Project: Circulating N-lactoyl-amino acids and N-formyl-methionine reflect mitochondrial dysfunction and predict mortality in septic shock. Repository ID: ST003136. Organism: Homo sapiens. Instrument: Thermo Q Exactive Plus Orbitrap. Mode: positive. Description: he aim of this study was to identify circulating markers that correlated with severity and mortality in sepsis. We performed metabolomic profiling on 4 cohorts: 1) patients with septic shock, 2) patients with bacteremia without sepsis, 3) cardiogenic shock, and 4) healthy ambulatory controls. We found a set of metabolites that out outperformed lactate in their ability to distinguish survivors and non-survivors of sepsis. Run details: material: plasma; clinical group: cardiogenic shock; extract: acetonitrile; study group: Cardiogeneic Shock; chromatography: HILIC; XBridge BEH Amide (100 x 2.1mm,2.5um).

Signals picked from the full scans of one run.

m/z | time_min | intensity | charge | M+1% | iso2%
835.685 | 5.47 | 2.6e5 | - | - | -
706.694 | 5.47 | 2.6e5 | 1 | 49 | 89
618.770 | 5.47 | 2.5e5 | 1 | 32 | -
768.716 | 5.47 | 2.5e5 | - | - | -
140.942 | 5.47 | 2.5e5 | - | - | -
534.786 | 5.47 | 2.4e5 | - | - | -
356.855 | 5.47 | 2.4e5 | - | - | -
514.833 | 5.47 | 2.3e5 | - | - | -
624.750 | 5.47 | 2.3e5 | - | - | -
610.716 | 5.47 | 2.3e5 | - | - | -
320.877 | 5.47 | 2.2e5 | - | - | -
785.701 | 5.47 | 2.2e5 | - | - | -
114.893 | 5.47 | 2.1e5 | - | - | -
904.643 | 5.47 | 1.9e5 | - | - | -
534.805 | 5.47 | 1.9e5 | - | - | -
236.903 | 5.47 | 1.9e5 | - | - | -
390.858 | 5.47 | 1.8e5 | - | - | -
510.741 | 5.47 | 1.7e5 | - | - | -
83.222 | 5.47 | 1.7e5 | - | - | -
784.705 | 5.47 | 1.7e5 | - | - | -
902.649 | 5.47 | 1.6e5 | - | - | -
696.780 | 5.47 | 1.6e5 | 1 | 49 | -
454.832 | 5.47 | 1.6e5 | - | - | -
612.809 | 5.47 | 1.6e5 | - | - | -
434.849 | 5.47 | 1.6e5 | - | - | -
572.780 | 5.47 | 1.5e5 | - | - | -
814.723 | 5.47 | 1.5e5 | - | - | -
308.850 | 5.47 | 1.3e5 | - | - | -
756.683 | 5.47 | 1.3e5 | - | - | -
534.824 | 5.47 | 1.2e5 | - | - | -
315.879 | 5.47 | 1.1e5 | - | - | -
490.834 | 5.47 | 1.0e5 | - | - | -
476.782 | 5.47 | 1.0e5 | - | - | -
728.759 | 5.47 | 9.8e4 | - | - | -
310.847 | 5.47 | 9.8e4 | - | - | -
392.968 | 5.47 | 9.1e4 | - | - | -
652.785 | 5.47 | 8.2e4 | - | - | -
536.785 | 5.47 | 8.2e4 | - | - | -
516.831 | 5.47 | 8.2e4 | - | - | -
194.905 | 5.49 | 5.3e5 | - | - | -
